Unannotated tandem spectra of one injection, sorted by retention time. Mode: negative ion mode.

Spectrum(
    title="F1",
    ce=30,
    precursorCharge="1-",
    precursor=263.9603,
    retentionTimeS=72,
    mz=np.array([82.9527, 92.9267, 94.9236, 96.9204, 145.0616, 146.0444, 168.0261, 169.0305, 203.0205, 204.0035, 205.0188, 206.0024, 206.9676, 225.9863, 226.9886, 227.9842]),
    intensity=np.array([7, 7, 100, 10, 21, 13, 32, 2, 3, 3, 4, 2, 4, 17, 2, 16])
)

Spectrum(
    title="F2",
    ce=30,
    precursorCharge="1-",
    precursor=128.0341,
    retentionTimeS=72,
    mz=np.array([82.0289, 128.0345]),
    intensity=np.array([3, 100])
)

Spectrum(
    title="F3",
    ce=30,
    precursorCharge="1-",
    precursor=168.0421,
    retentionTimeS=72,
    mz=np.array([78.9574, 92.9266, 94.9236, 96.9683, 100.0390, 140.0324]),
    intensity=np.array([100, 4, 8, 4, 11, 3])
)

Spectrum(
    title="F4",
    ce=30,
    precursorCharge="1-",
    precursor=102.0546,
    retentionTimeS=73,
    mz=np.array([52.9536, 59.0125, 59.4788, 59.8047, 69.3528, 70.1713, 70.5306, 102.0545]),
    intensity=np.array([2, 3, 3, 3, 2, 3, 6, 100])
)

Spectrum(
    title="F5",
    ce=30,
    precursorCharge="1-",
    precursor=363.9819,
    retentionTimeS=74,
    mz=np.array([78.9574, 96.9684, 124.0056, 128.0345, 145.0614, 146.0444, 168.0264, 198.9185, 216.9269, 217.0818, 227.9851, 243.9682, 245.0413, 266.0059, 287.9880, 325.9408]),
    intensity=np.array([18, 100, 34, 2, 6, 34, 3, 86, 38, 2, 3, 8, 2, 6, 3, 2])
)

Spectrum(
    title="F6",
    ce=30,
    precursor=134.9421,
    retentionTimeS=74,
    mz=np.array([59.0125, 71.0123, 72.9916, 75.0074, 78.9574, 87.0075, 89.0232, 96.9683, 117.0184]),
    intensity=np.array([6, 3, 14, 100, 5, 4, 5, 33, 8])
)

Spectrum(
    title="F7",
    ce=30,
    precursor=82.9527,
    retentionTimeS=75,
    mz=np.array([66.9581, 82.9527]),
    intensity=np.array([5, 100])
)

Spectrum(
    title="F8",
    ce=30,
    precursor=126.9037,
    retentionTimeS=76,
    mz=np.array([70.0054, 126.9042]),
    intensity=np.array([1, 100])
)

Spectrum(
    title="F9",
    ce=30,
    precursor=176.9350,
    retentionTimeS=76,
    mz=np.array([78.9574, 158.9248, 176.9347]),
    intensity=np.array([100, 41, 57])
)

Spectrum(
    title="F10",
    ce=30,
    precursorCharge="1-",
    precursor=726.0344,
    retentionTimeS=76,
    mz=np.array([78.9570, 92.9267, 94.9235, 96.9680, 198.9184, 240.9269, 282.0405, 300.9475, 312.9524, 384.9849, 402.0011, 402.9970, 424.9745, 444.0038, 495.0241, 513.0347, 516.0314, 549.0312, 585.0496, 606.0708, 628.0615, 629.0635]),
    intensity=np.array([16, 14, 10, 7, 13, 13, 15, 12, 10, 17, 77, 11, 47, 31, 26, 7, 7, 7, 42, 18, 100, 9])
)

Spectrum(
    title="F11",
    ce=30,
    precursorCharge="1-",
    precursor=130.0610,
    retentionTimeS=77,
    mz=np.array([51.5087, 58.6645, 60.7438, 82.2103, 88.0389]),
    intensity=np.array([9, 9, 8, 10, 100])
)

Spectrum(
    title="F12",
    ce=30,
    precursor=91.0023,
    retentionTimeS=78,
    mz=np.array([68.0331, 71.3312, 72.9916]),
    intensity=np.array([18, 37, 100])
)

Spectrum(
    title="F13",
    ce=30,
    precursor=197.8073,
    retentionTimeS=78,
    mz=np.array([78.9574, 160.8403, 162.8380, 197.8082]),
    intensity=np.array([12, 26, 73, 100])
)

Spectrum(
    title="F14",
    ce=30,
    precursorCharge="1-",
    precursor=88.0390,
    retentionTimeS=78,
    mz=np.array([59.0125, 60.9916, 64.9133, 88.0389]),
    intensity=np.array([25, 26, 21, 100])
)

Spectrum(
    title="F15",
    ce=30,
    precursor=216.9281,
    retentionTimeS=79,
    mz=np.array([78.9574, 88.0389, 96.9684, 145.0613, 155.0812, 156.0659, 156.9235, 168.0426, 173.0917, 198.9184, 199.0730, 200.0569]),
    intensity=np.array([30, 5, 100, 2, 3, 10, 2, 4, 4, 11, 5, 11])
)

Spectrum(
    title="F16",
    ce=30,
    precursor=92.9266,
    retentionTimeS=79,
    mz=np.array([53.7497, 72.3664, 92.9267]),
    intensity=np.array([1, 2, 100])
)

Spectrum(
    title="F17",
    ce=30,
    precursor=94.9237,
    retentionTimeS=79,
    mz=np.array([50.9688, 72.0283, 79.5093, 82.1636, 84.1786, 94.9236]),
    intensity=np.array([1, 2, 1, 1, 1, 100])
)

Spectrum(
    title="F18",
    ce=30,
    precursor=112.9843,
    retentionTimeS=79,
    mz=np.array([68.9943, 112.9846]),
    intensity=np.array([100, 7])
)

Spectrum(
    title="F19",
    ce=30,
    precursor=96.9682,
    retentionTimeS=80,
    mz=np.array([78.9574, 96.9684]),
    intensity=np.array([100, 20])
)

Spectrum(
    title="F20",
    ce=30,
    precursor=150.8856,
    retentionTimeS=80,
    mz=np.array([92.9267]),
    intensity=np.array([100])
)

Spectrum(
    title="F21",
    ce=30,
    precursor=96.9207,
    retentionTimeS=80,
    mz=np.array([78.9574]),
    intensity=np.array([100])
)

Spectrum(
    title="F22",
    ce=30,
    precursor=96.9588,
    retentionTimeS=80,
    mz=np.array([78.9574]),
    intensity=np.array([100])
)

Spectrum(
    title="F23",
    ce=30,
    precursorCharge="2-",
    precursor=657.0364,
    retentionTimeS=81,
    mz=np.array([92.9267, 94.9236, 96.9683, 158.9248, 176.9346, 198.9159, 238.9124, 262.9105, 282.0369, 300.0495, 322.9323, 401.9938, 424.9759, 444.0032, 495.0145, 535.0070, 539.0671, 585.0499, 607.0235, 628.0635, 629.0644, 650.0453]),
    intensity=np.array([61, 50, 24, 16, 16, 14, 23, 35, 34, 36, 29, 68, 36, 32, 17, 12, 38, 32, 35, 100, 17, 50])
)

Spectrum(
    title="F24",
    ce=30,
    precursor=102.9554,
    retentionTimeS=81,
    mz=np.array([50.1683, 57.2578, 71.8737, 74.9607, 82.1142, 90.1818, 102.9552]),
    intensity=np.array([49, 54, 100, 62, 56, 54, 85])
)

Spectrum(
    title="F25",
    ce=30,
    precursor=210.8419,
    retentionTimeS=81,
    mz=np.array([92.9264, 94.9233, 152.8830]),
    intensity=np.array([100, 97, 3])
)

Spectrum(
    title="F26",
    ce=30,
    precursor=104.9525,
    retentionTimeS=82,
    mz=np.array([59.0126, 72.9917, 75.0075]),
    intensity=np.array([24, 100, 23])
)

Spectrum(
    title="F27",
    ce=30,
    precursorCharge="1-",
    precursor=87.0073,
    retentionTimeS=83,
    mz=np.array([71.4474, 72.4213, 78.4040, 87.0073]),
    intensity=np.array([36, 21, 18, 100])
)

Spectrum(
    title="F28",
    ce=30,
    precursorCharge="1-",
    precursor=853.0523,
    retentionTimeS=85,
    mz=np.array([78.9578, 134.0465, 158.9246, 272.9579, 290.9676, 328.0440, 408.0162, 426.0238, 427.0256]),
    intensity=np.array([11, 28, 29, 3, 2, 31, 15, 100, 5])
)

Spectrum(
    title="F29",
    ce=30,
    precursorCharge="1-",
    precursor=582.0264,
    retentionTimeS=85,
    mz=np.array([78.9572, 96.9684, 133.0136, 134.0468, 158.9249, 198.9162, 210.9992, 294.9388, 312.9477, 328.0443, 346.0544, 347.0576, 408.0080, 426.0240, 427.0282, 429.9961, 430.9955, 448.0073, 449.0085]),
    intensity=np.array([21, 2, 7, 17, 16, 6, 5, 7, 55, 16, 38, 3, 7, 39, 3, 39, 3, 100, 9])
)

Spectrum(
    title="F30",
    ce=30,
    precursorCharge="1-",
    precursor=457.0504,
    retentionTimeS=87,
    mz=np.array([78.9574, 96.9684, 111.0185, 133.0135, 138.9790, 150.9787, 158.9245, 176.9348, 192.9900, 210.9995, 280.0217, 322.0455, 323.0302, 324.0291]),
    intensity=np.array([40, 26, 3, 3, 3, 3, 5, 4, 2, 12, 8, 3, 100, 4])
)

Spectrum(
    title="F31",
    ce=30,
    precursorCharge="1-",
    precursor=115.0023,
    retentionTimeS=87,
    mz=np.array([63.2180, 69.2139, 71.0124, 71.3581, 97.7245, 107.0592, 115.0027]),
    intensity=np.array([5, 4, 100, 11, 7, 5, 13])
)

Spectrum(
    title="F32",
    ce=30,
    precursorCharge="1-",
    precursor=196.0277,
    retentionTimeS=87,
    mz=np.array([78.9575, 79.9552, 80.9637, 96.9684, 106.9794, 124.0056, 152.0011, 160.8409, 196.0286]),
    intensity=np.array([1, 1, 1, 3, 2, 10, 11, 1, 100])
)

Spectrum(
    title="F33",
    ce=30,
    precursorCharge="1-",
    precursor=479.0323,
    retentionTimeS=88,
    mz=np.array([69.9482, 71.0123, 78.9574, 96.9684, 111.0186, 113.0225, 115.0028, 133.0135, 138.9792, 150.9789, 190.9716, 192.9900, 210.9995, 280.0207, 302.0057, 323.0300, 324.0290, 345.0108]),
    intensity=np.array([5, 2, 38, 29, 3, 3, 10, 55, 4, 3, 3, 2, 16, 7, 22, 100, 6, 8])
)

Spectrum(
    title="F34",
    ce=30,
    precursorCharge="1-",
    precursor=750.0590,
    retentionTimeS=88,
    mz=np.array([64.9873, 78.9574, 133.0135, 134.0465, 158.9248, 186.0162, 204.9604, 295.1985, 328.0436, 340.4149, 408.0101, 426.0244, 427.0262, 492.5168, 516.2423, 580.7126, 675.3325]),
    intensity=np.array([7, 29, 9, 45, 51, 7, 6, 6, 43, 6, 31, 100, 7, 7, 7, 7, 7])
)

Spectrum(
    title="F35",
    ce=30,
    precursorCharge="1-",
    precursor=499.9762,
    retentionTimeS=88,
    mz=np.array([78.9572, 96.9684, 133.0132, 150.0418, 158.9248, 176.9347, 180.9067, 211.0022, 212.9541, 272.9580, 274.9562, 294.9389, 312.9524, 323.0297, 344.0424, 362.0544, 366.0273, 427.9820, 442.0151, 445.9900, 464.0003, 464.9982]),
    intensity=np.array([23, 4, 15, 4, 5, 16, 17, 7, 8, 3, 8, 6, 34, 10, 11, 17, 6, 3, 4, 36, 100, 7])
)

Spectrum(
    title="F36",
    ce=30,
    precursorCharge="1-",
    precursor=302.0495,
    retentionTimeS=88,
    mz=np.array([78.9574, 92.9267, 96.9683, 110.0235, 115.0025, 133.0133, 146.0444]),
    intensity=np.array([9, 3, 7, 4, 15, 100, 2])
)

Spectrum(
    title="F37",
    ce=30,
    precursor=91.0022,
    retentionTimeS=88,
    mz=np.array([52.5845, 53.4931, 56.9937, 65.0385, 69.0427, 81.7183]),
    intensity=np.array([92, 84, 89, 92, 100, 90])
)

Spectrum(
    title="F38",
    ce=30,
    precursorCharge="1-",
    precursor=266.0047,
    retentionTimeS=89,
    mz=np.array([70.0282, 74.0234, 78.9574, 84.0440, 92.9267, 94.9236, 96.9585, 101.0229, 104.0337, 115.0027, 116.0343, 128.0345, 133.0135, 146.0444, 147.0472, 150.0209, 150.8858, 166.9734, 173.0249, 195.0431, 198.9159]),
    intensity=np.array([2, 5, 11, 3, 56, 3, 11, 2, 3, 4, 23, 3, 3, 100, 4, 6, 10, 2, 3, 3, 6])
)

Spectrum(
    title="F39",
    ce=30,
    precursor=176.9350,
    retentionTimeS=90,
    mz=np.array([78.9574, 101.0036, 146.0258, 158.9247, 176.9346]),
    intensity=np.array([100, 8, 2, 41, 59])
)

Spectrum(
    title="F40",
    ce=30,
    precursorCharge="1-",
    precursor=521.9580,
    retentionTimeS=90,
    mz=np.array([78.9573, 92.9267, 94.9236, 111.0197, 150.0419, 158.9245, 176.9346, 180.9069, 272.9580, 282.0862, 312.9518, 344.0419, 366.0203, 384.0340, 402.9976, 424.0052, 445.9906, 448.0075, 464.0012, 467.9702, 485.9772, 486.9861]),
    intensity=np.array([36, 8, 6, 7, 12, 46, 11, 7, 6, 9, 34, 8, 41, 35, 10, 18, 7, 14, 15, 15, 100, 8])
)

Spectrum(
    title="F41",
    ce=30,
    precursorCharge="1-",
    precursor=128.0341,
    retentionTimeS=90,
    mz=np.array([53.4801, 128.0345]),
    intensity=np.array([23, 100])
)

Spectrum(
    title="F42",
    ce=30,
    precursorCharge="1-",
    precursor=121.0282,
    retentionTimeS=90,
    mz=np.array([52.6504, 61.9871, 72.3022, 85.6999, 94.5083, 118.2200, 121.0281]),
    intensity=np.array([4, 7, 8, 5, 4, 4, 100])
)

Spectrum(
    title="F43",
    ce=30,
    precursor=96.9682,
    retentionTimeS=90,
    mz=np.array([78.9574]),
    intensity=np.array([100])
)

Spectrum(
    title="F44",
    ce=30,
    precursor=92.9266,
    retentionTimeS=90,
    mz=np.array([54.4860, 71.5190, 92.9267]),
    intensity=np.array([1, 2, 100])
)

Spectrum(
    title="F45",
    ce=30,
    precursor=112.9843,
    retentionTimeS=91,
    mz=np.array([68.9943, 71.2519, 112.9849]),
    intensity=np.array([100, 4, 4])
)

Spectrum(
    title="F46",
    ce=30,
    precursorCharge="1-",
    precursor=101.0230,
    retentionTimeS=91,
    mz=np.array([57.0329, 62.8416, 67.7228, 68.6245, 70.4167, 71.7831, 73.0283, 87.6064]),
    intensity=np.array([79, 41, 38, 38, 41, 60, 100, 40])
)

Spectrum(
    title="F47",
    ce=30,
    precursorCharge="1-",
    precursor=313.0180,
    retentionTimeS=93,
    mz=np.array([78.9574, 84.1200, 92.9267, 94.9631, 99.0070, 101.0228, 102.9552, 134.0467, 145.0134, 146.0159, 166.9958, 176.9101]),
    intensity=np.array([6, 2, 3, 2, 3, 43, 3, 6, 100, 3, 37, 6])
)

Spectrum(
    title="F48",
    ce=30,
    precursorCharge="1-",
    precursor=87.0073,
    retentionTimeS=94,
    mz=np.array([67.6583, 69.6760, 74.1855, 87.0075]),
    intensity=np.array([15, 100, 15, 65])
)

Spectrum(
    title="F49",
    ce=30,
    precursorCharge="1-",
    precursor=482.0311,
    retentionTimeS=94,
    mz=np.array([78.9574, 96.9682, 134.0466, 158.9249, 176.9349, 211.0024, 214.9704, 228.9475, 232.9825, 238.8918, 272.9582, 300.9729, 312.9527, 346.0543, 347.0577, 368.0413, 369.0414, 383.9989, 384.9834, 402.0101, 402.9945, 424.9749]),
    intensity=np.array([33, 7, 22, 100, 11, 14, 3, 4, 4, 6, 12, 3, 3, 43, 5, 29, 2, 23, 8, 14, 7, 3])
)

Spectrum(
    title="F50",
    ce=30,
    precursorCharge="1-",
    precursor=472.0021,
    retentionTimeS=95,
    mz=np.array([78.9573, 96.9684, 134.0466, 136.9169, 176.9101, 192.0071, 196.9377, 211.0028, 218.9186, 232.9825, 268.9603, 290.9459, 300.8987, 312.9474, 328.0609, 346.0542, 347.0577, 367.1791, 368.0417, 404.0124, 407.8835, 425.9989]),
    intensity=np.array([26, 7, 19, 6, 8, 6, 2, 12, 13, 6, 6, 11, 3, 4, 4, 100, 8, 3, 27, 6, 2, 3])
)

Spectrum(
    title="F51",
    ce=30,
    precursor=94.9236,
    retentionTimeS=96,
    mz=np.array([56.3852, 57.4754, 73.2478, 74.7279, 78.0640, 94.9235]),
    intensity=np.array([3, 3, 3, 3, 4, 100])
)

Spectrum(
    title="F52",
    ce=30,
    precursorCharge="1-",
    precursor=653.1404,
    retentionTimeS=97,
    mz=np.array([78.9575, 96.9684, 128.0347, 143.0442, 150.9788, 211.0023, 254.0775, 272.0880, 306.0786, 346.0543, 347.0592]),
    intensity=np.array([49, 14, 2, 3, 2, 6, 3, 3, 7, 100, 7])
)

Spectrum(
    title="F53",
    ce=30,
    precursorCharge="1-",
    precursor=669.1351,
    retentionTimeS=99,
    mz=np.array([78.9574, 96.9684, 211.0021, 221.0548, 285.0162, 287.0120, 294.0714, 360.0508, 362.0482, 363.0503]),
    intensity=np.array([73, 3, 19, 3, 4, 2, 4, 2, 100, 7])
)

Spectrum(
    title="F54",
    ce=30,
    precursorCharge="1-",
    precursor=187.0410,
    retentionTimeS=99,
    mz=np.array([71.0124, 96.9683, 114.0229, 115.0191, 116.0702, 187.0408]),
    intensity=np.array([1, 1, 2, 14, 1, 100])
)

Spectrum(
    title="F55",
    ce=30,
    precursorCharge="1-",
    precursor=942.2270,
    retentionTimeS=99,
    mz=np.array([253.0245, 294.0705, 306.0787, 328.0608, 329.0605]),
    intensity=np.array([2, 3, 7, 100, 6])
)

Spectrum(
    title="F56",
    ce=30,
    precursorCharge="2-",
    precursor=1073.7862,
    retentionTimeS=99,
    mz=np.array([160.0063, 177.0331, 179.0452, 210.0865, 254.0775, 272.0875, 288.0663, 306.0786, 307.0818]),
    intensity=np.array([4, 2, 3, 3, 8, 14, 5, 100, 8])
)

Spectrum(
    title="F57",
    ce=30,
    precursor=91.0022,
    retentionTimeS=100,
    mz=np.array([54.7245, 70.1937]),
    intensity=np.array([18, 100])
)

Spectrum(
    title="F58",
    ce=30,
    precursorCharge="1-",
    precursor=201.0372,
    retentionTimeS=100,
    mz=np.array([89.0233, 201.0383]),
    intensity=np.array([100, 3])
)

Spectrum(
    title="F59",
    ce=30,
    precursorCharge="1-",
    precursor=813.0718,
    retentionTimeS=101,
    mz=np.array([78.9574, 91.0523, 158.9248, 176.9346, 238.8908, 272.9580, 306.0768, 346.0603, 408.0156, 409.0188, 426.0239, 487.9866, 505.9839, 506.9897, 595.8417, 708.3038]),
    intensity=np.array([7, 4, 100, 28, 6, 14, 18, 4, 74, 4, 12, 4, 42, 7, 4, 4])
)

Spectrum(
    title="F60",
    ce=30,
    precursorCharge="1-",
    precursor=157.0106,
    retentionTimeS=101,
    mz=np.array([89.0233, 90.0260]),
    intensity=np.array([100, 2])
)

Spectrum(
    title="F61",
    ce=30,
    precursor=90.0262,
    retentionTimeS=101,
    mz=np.array([71.0123, 87.0076, 90.0259]),
    intensity=np.array([36, 24, 100])
)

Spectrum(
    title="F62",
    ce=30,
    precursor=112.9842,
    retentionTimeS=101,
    mz=np.array([68.9943, 112.9839]),
    intensity=np.array([100, 5])
)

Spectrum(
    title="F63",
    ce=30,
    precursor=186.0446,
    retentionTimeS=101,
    mz=np.array([71.0124, 96.9685, 114.0229, 115.0191, 186.0451]),
    intensity=np.array([4, 8, 16, 39, 100])
)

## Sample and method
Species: Homo sapiens
Instrument: Agilent 6545 QTOF
Preparation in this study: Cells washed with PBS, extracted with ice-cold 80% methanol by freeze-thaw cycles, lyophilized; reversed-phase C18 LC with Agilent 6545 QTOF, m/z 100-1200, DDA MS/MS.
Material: breast cancer cells
Strain: MDA-MB-231
Genotype: control (empty vector)
Extract: 80% methanol
Sample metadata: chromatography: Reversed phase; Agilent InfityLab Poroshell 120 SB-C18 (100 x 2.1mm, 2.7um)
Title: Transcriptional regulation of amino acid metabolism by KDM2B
